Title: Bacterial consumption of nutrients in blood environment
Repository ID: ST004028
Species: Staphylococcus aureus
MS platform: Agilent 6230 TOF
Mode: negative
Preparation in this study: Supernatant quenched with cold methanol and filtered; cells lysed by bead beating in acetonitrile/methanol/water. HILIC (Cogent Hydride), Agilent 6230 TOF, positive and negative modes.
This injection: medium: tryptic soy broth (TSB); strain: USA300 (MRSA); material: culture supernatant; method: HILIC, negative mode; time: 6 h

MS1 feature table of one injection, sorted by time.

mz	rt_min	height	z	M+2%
679.345	5.09	1.0e4	-	-
802.429	5.09	9.9e3	-	-
760.417	5.09	7.9e3	-	-
342.165	5.11	5.0e4	-	-
657.335	5.11	4.8e4	-	-
562.305	5.11	4.4e4	1	-
448.227	5.11	2.8e4	-	-
682.376	5.11	2.3e4	-	-
676.372	5.11	2.0e4	-	-
659.352	5.11	1.4e4	-	-
672.388	5.11	1.2e4	-	-
748.404	5.11	1.0e4	-	-
665.343	5.11	8.9e3	-	-
776.414	5.11	8.8e3	-	-
732.398	5.11	8.4e3	-	-
548.320	5.13	5.1e4	-	-
714.435	5.13	3.4e4	-	-
774.425	5.13	1.0e4	-	-
405.231	5.14	5.2e4	-	-
670.410	5.14	3.3e4	-	-
601.352	5.14	3.1e4	-	-
615.367	5.14	2.4e4	-	-
767.464	5.14	2.2e4	-	-
843.477	5.14	1.4e4	-	-
372.140	5.14	9.8e3	-	-
397.244	5.16	4.3e4	-	-
357.209	5.16	1.6e4	-	-
304.149	5.18	4.0e4	-	-
284.160	5.18	3.9e4	-	-
551.318	5.18	3.4e4	-	-
451.216	5.18	3.0e4	-	-
274.139	5.18	2.3e4	-	-
482.295	5.18	2.2e4	-	-
235.076	5.18	1.4e4	-	-
281.110	5.18	1.3e4	-	-
230.113	5.18	8.2e3	-	-
414.231	5.18	7.5e3	-	-
214.032	5.19	4.5e4	-	-
628.263	5.19	4.2e4	-	-
295.139	5.19	3.9e4	-	-
236.014	5.19	3.5e4	-	-
304.002	5.19	3.1e4	-	-
371.989	5.19	2.7e4	-	-
159.076	5.19	2.4e4	-	-
439.976	5.19	2.4e4	-	-
704.358	5.19	2.2e4	1	-
189.088	5.19	2.1e4	-	-
575.951	5.19	2.1e4	-	-
271.091	5.19	1.7e4	-	-
326.133	5.19	1.6e4	-	-
145.060	5.19	1.3e4	-	-
477.233	5.19	9.3e3	-	-
420.137	5.19	8.4e3	-	-
339.078	5.19	7.9e3	-	-
200.016	5.19	7.8e3	-	-
257.076	5.19	7.2e3	-	-
815.288	5.19	5.8e3	-	-
162.067	5.21	2.7e4	-	-
643.938	5.21	2.1e4	-	-
507.964	5.21	1.9e4	-	-
711.926	5.21	1.8e4	-	-
779.913	5.21	1.4e4	-	-
357.973	5.21	7.2e3	-	-
996.821	5.24	4.9e4	1	-
1064.808	5.24	4.2e4	1	-
1132.796	5.24	3.4e4	1	-
690.878	5.24	3.1e4	-	-
826.853	5.24	2.9e4	1	-
622.890	5.24	2.8e4	1	-
894.840	5.24	2.8e4	1	-
1030.815	5.24	2.0e4	-	-
1166.791	5.24	1.7e4	1	-
929.336	5.24	1.0e4	2	-
295.051	5.24	9.9e3	-	-
1031.319	5.24	9.7e3	-	-
759.368	5.24	9.3e3	-	-
691.381	5.24	9.3e3	-	-
861.349	5.24	9.0e3	-	-
725.374	5.24	8.9e3	-	-
895.343	5.24	8.8e3	2	-
963.331	5.24	8.8e3	-	-
827.356	5.24	8.7e3	2	-
997.323	5.24	8.0e3	2	-
1065.310	5.24	7.9e3	2	-
1099.306	5.24	7.8e3	-	-
1167.294	5.24	7.3e3	2	-
296.084	5.26	1.2e4	-	-
318.068	5.26	9.3e3	-	-
386.055	5.26	8.6e3	-	-
554.903	5.26	6.9e3	-	-
363.039	5.26	6.5e3	-	-
525.229	5.28	9.4e3	1	-
360.126	5.28	9.2e3	-	-
1134.844	5.28	7.3e3	-	-
593.216	5.28	6.0e3	-	-
111.867	5.28	5.9e3	-	-
388.020	5.29	5.1e4	-	-
456.007	5.29	5.0e4	-	-
659.970	5.29	4.5e4	1	-
591.982	5.29	4.2e4	-	-
